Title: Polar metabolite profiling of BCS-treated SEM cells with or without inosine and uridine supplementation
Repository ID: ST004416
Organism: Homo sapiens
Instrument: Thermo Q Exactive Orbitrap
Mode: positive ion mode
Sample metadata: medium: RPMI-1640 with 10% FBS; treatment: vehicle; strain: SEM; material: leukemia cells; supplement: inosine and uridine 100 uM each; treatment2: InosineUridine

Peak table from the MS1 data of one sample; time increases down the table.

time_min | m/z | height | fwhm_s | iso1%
12.29 | 155.081 | 7.7e4 | 8 | -
12.29 | 136.076 | 4.4e4 | 18 | -
12.31 | 258.110 | 8.6e5 | 4 | -
12.31 | 132.066 | 7.0e5 | 4 | -
12.31 | 278.087 | 3.0e5 | 4 | -
12.31 | 277.103 | 2.6e5 | 6 | -
12.31 | 167.082 | 2.3e5 | 8 | -
12.31 | 293.097 | 1.8e5 | 8 | -
12.31 | 319.077 | 1.6e5 | 8 | -
12.31 | 171.076 | 1.5e5 | 5 | -
12.31 | 143.082 | 1.1e5 | 10 | -
12.31 | 129.066 | 9.1e4 | 10 | -
12.31 | 204.087 | 7.8e4 | 8 | -
12.31 | 289.055 | 7.1e4 | 11 | -
12.31 | 149.064 | 6.1e4 | 10 | -
12.31 | 113.071 | 6.1e4 | 29 | -
12.31 | 191.066 | 5.6e4 | 7 | -
12.31 | 168.066 | 5.0e4 | 94 | -
12.33 | 116.071 | 8.2e5 | 28 | 6
12.33 | 115.087 | 2.2e5 | 25 | -
12.33 | 988.469 | 7.3e4 | 13 | -
12.33 | 310.310 | 4.8e4 | 70 | -
12.35 | 70.065 | 4.9e4 | 29 | -
12.37 | 221.003 | 1.2e5 | 17 | -
12.37 | 598.068 | 1.1e5 | 12 | -
12.37 | 405.009 | 1.1e5 | 16 | -
12.37 | 212.105 | 6.0e4 | 32 | -
12.37 | 422.035 | 5.4e4 | 20 | -
12.37 | 534.131 | 4.9e4 | 26 | -
12.39 | 988.587 | 8.7e4 | 16 | -
12.41 | 363.055 | 1.7e5 | 17 | -
12.41 | 134.100 | 7.7e4 | 26 | -
12.41 | 603.024 | 5.7e4 | 13 | -
12.43 | 385.037 | 1.3e5 | 17 | -
12.43 | 380.082 | 6.1e4 | 22 | -
12.45 | 988.706 | 1.2e5 | 12 | -
12.45 | 401.011 | 5.0e4 | 16 | -
12.47 | 470.114 | 6.0e4 | 60 | -
12.47 | 988.410 | 5.3e4 | 8 | -
12.49 | 368.082 | 1.3e5 | 22 | -
12.49 | 373.037 | 8.9e4 | 22 | -
12.51 | 351.055 | 8.2e4 | 26 | -
12.51 | 525.001 | 7.9e4 | 28 | -
12.51 | 562.993 | 4.8e4 | 38 | -
12.53 | 586.993 | 1.4e5 | 29 | -
12.55 | 347.071 | 3.2e5 | 14 | -
12.55 | 988.764 | 1.0e5 | 29 | -
12.55 | 369.053 | 7.2e4 | 16 | -
12.55 | 520.104 | 4.4e4 | 18 | -
12.57 | 523.998 | 5.3e5 | 34 | -
12.59 | 545.965 | 2.2e5 | 35 | 27
12.61 | 988.882 | 6.5e4 | 20 | -
12.61 | 106.086 | 4.4e4 | 58 | -
12.63 | 166.071 | 6.5e5 | 5 | -
12.63 | 249.108 | 5.6e5 | 5 | -
12.63 | 247.092 | 5.5e5 | 5 | -
12.63 | 185.092 | 4.1e5 | 5 | -
12.63 | 231.097 | 3.3e5 | 5 | -
12.63 | 132.066 | 2.7e5 | 6 | -
12.63 | 258.110 | 2.6e5 | 5 | -
12.63 | 152.057 | 7.5e4 | 163 | -
12.63 | 563.977 | 6.6e4 | 30 | -
12.63 | 293.097 | 6.1e4 | 16 | -
12.63 | 250.092 | 5.8e4 | 13 | -
12.63 | 705.795 | 4.7e4 | 14 | -
12.63 | 132.077 | 4.7e4 | 13 | -
12.65 | 988.468 | 6.3e4 | 16 | -
12.67 | 144.102 | 2.1e5 | 30 | -
12.67 | 988.412 | 8.5e4 | 12 | -
12.67 | 567.947 | 5.5e4 | 34 | -
12.69 | 161.128 | 5.1e5 | 26 | -
12.69 | 119.086 | 1.7e5 | 19 | -
12.69 | 348.056 | 6.3e4 | 20 | -
12.71 | 371.021 | 7.6e5 | 18 | 14
12.73 | 331.029 | 2.3e5 | 18 | -
12.73 | 386.995 | 1.3e5 | 17 | -
12.75 | 393.003 | 1.3e5 | 19 | -
12.77 | 356.082 | 8.9e4 | 17 | -
12.77 | 490.971 | 7.6e4 | 20 | -
12.77 | 172.982 | 6.8e4 | 24 | -
12.77 | 247.165 | 4.5e4 | 42 | -
12.81 | 162.132 | 4.2e4 | 24 | -
12.87 | 118.090 | 4.7e4 | 49 | -
12.89 | 247.088 | 4.4e4 | 22 | -
12.91 | 118.079 | 4.9e5 | 122 | -
12.91 | 110.071 | 1.8e5 | 120 | -
12.93 | 343.027 | 4.8e4 | 20 | -
12.95 | 234.982 | 9.5e4 | 14 | -
12.95 | 705.794 | 5.0e4 | 18 | -
12.97 | 137.071 | 9.8e4 | 152 | -
12.97 | 618.448 | 5.8e4 | 23 | -
13.03 | 339.055 | 2.0e5 | 14 | -
13.05 | 249.108 | 2.7e5 | 8 | -
13.05 | 621.317 | 2.2e5 | 20 | -
13.05 | 258.110 | 1.8e5 | 5 | -
13.05 | 203.103 | 6.8e4 | 12 | -
13.05 | 338.071 | 6.0e4 | 20 | -
13.07 | 188.176 | 6.7e5 | 130 | -
13.07 | 617.696 | 5.3e4 | 23 | -
13.09 | 988.882 | 5.5e4 | 12 | -
13.09 | 377.011 | 4.8e4 | 26 | -
13.11 | 347.072 | 6.3e5 | 14 | 15
13.11 | 246.181 | 3.9e5 | 22 | 14
13.11 | 286.055 | 2.7e5 | 12 | 13
13.11 | 464.008 | 1.6e5 | 14 | -
13.11 | 367.134 | 1.6e5 | 13 | -
13.11 | 369.053 | 1.1e5 | 16 | -
13.11 | 425.140 | 9.1e4 | 12 | -
13.11 | 382.014 | 6.4e4 | 13 | -
13.11 | 407.054 | 4.9e4 | 13 | -
13.11 | 353.119 | 4.7e4 | 10 | -
13.11 | 422.036 | 4.6e4 | 11 | -
13.11 | 240.143 | 4.3e4 | 23 | -
13.13 | 276.071 | 2.8e5 | 12 | 14
13.13 | 555.146 | 2.1e5 | 12 | 22
13.13 | 194.045 | 1.9e5 | 13 | -
13.13 | 258.061 | 1.4e5 | 13 | -
13.13 | 212.055 | 1.4e5 | 13 | -
13.13 | 441.135 | 1.1e5 | 13 | -
13.13 | 779.700 | 7.6e4 | 33 | -
13.13 | 240.050 | 6.3e4 | 13 | -
13.13 | 250.051 | 6.2e4 | 37 | -
13.13 | 73.902 | 4.8e4 | 7 | -
13.13 | 492.182 | 4.6e4 | 8 | -
13.13 | 166.050 | 4.4e4 | 13 | -
13.15 | 366.040 | 3.2e5 | 14 | 14
13.15 | 380.129 | 2.9e5 | 11 | -
13.15 | 988.708 | 8.0e4 | 8 | -
13.17 | 388.022 | 9.2e4 | 14 | -
13.19 | 385.072 | 6.5e4 | 14 | -
13.19 | 779.791 | 4.7e4 | 22 | -
13.21 | 714.725 | 1.5e5 | 30 | -
13.21 | 827.922 | 1.1e5 | 20 | -
13.21 | 419.081 | 9.9e4 | 69 | -
13.21 | 710.649 | 5.3e4 | 24 | -
13.21 | 485.990 | 4.3e4 | 11 | -
13.21 | 139.075 | 4.3e4 | 70 | -
13.23 | 164.085 | 1.9e5 | 121 | -
13.23 | 164.091 | 6.9e4 | 155 | -
13.23 | 659.593 | 6.1e4 | 18 | -
13.25 | 189.179 | 7.3e4 | 124 | -
13.25 | 365.105 | 4.5e4 | 88 | -
13.27 | 231.097 | 5.7e4 | 8 | -
13.29 | 714.391 | 6.2e4 | 17 | -
13.31 | 157.080 | 2.3e5 | 122 | -
13.31 | 714.642 | 1.8e5 | 17 | -
13.31 | 714.558 | 1.4e5 | 17 | 71
13.31 | 714.809 | 1.3e5 | 17 | -
13.33 | 779.608 | 7.5e4 | 22 | -
13.33 | 214.032 | 6.2e4 | 45 | -
13.33 | 459.074 | 4.8e4 | 70 | -
13.35 | 266.172 | 5.8e4 | 105 | -
13.37 | 714.474 | 9.6e4 | 23 | 64
13.37 | 348.056 | 4.4e4 | 17 | -
13.39 | 154.130 | 6.1e4 | 21 | -
13.39 | 993.907 | 5.7e4 | 31 | -
13.41 | 90.095 | 1.2e5 | 24 | -
13.41 | 169.095 | 4.9e4 | 25 | -
13.43 | 146.165 | 6.6e5 | 66 | -
13.43 | 247.093 | 9.4e4 | 11 | -
13.45 | 131.089 | 6.9e4 | 24 | -
13.48 | 177.109 | 1.4e5 | 22 | -
13.48 | 84.081 | 6.9e4 | 25 | -
13.48 | 779.334 | 5.0e4 | 23 | -
13.48 | 706.368 | 4.3e4 | 8 | -
13.50 | 154.124 | 1.8e5 | 25 | -
13.50 | 779.518 | 1.6e5 | 5 | -
13.50 | 136.100 | 1.2e5 | 22 | -
13.52 | 199.091 | 9.4e4 | 21 | -
13.54 | 621.067 | 5.5e4 | 63 | -
13.60 | 160.060 | 4.3e4 | 37 | -
13.62 | 119.086 | 2.1e5 | 57 | -
13.62 | 779.426 | 7.7e4 | 51 | -
13.70 | 659.747 | 6.4e4 | 16 | -
13.70 | 779.608 | 5.7e4 | 7 | -
13.70 | 712.077 | 4.8e4 | 36 | -
13.74 | 386.995 | 5.4e4 | 22 | -
13.78 | 366.066 | 5.7e5 | 18 | 14
13.78 | 349.039 | 1.8e5 | 23 | 15
13.78 | 393.003 | 7.8e4 | 20 | -
13.78 | 331.029 | 4.5e4 | 18 | -
13.80 | 371.021 | 3.1e5 | 17 | 12
13.80 | 659.670 | 7.2e4 | 7 | -
13.82 | 401.032 | 6.8e4 | 22 | -
13.84 | 709.647 | 1.4e5 | 7 | -
13.84 | 570.457 | 4.4e4 | 205 | -
13.86 | 993.705 | 8.1e4 | 29 | -
13.86 | 560.108 | 6.9e4 | 16 | -
13.86 | 281.029 | 6.8e4 | 28 | -
13.86 | 75.075 | 6.7e4 | 12 | -
13.86 | 367.093 | 5.8e4 | 149 | -
13.86 | 101.060 | 4.4e4 | 134 | -
13.88 | 174.113 | 4.3e4 | 219 | -
13.92 | 705.938 | 6.0e4 | 13 | -
13.92 | 659.901 | 4.6e4 | 7 | -
13.92 | 461.206 | 4.4e4 | 25 | -
13.92 | 432.279 | 4.3e4 | 34 | -
13.94 | 70.065 | 2.8e5 | 11 | -
13.94 | 710.363 | 2.1e5 | 20 | -
13.94 | 714.809 | 1.0e5 | 10 | -
